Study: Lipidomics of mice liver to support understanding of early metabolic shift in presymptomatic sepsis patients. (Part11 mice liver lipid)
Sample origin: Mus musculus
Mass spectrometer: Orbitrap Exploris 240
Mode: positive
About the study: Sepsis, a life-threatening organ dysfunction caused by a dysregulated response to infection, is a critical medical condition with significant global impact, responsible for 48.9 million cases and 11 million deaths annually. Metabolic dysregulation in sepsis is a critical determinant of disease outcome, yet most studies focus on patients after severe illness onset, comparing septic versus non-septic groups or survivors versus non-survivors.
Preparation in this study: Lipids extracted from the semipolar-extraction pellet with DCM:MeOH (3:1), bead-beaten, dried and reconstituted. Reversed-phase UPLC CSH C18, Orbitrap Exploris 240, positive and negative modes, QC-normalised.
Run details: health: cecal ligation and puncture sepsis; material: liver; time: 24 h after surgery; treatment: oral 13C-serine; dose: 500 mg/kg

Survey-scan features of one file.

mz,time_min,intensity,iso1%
872.818,13.41,3.0e5,-
853.302,13.41,2.8e5,97
746.207,13.41,2.6e5,-
1285.448,13.41,2.6e5,81
1198.216,13.41,1.4e5,-
649.517,13.42,6.0e5,46
1020.357,13.42,4.0e5,-
925.270,13.42,3.7e5,-
924.271,13.42,3.5e5,-
665.493,13.42,3.3e5,-
1285.701,13.42,3.2e5,-
1031.764,13.42,3.1e5,-
1008.950,13.42,3.0e5,-
644.561,13.42,3.0e5,-
1043.574,13.42,3.0e5,-
1008.547,13.42,2.3e5,-
742.414,13.42,1.9e5,-
1055.384,13.43,3.3e5,-
1043.975,13.43,3.1e5,-
1031.965,13.43,3.0e5,-
1055.184,13.43,3.0e5,-
882.157,13.43,2.4e5,80
1299.960,13.43,2.1e5,92
758.854,13.43,1.9e5,-
1032.568,13.43,1.9e5,-
1055.785,13.43,1.7e5,-
767.432,13.43,1.7e5,-
750.994,13.43,1.7e5,-
464.373,13.43,1.4e5,-
1043.774,13.44,3.5e5,-
1067.192,13.44,2.7e5,-
1054.983,13.44,2.6e5,-
866.663,13.44,2.6e5,-
1043.374,13.44,2.5e5,-
767.288,13.44,2.4e5,-
1314.972,13.44,2.4e5,-
863.142,13.44,2.2e5,-
1329.231,13.44,1.9e5,-
882.324,13.44,1.6e5,120
1066.590,13.44,1.6e5,-
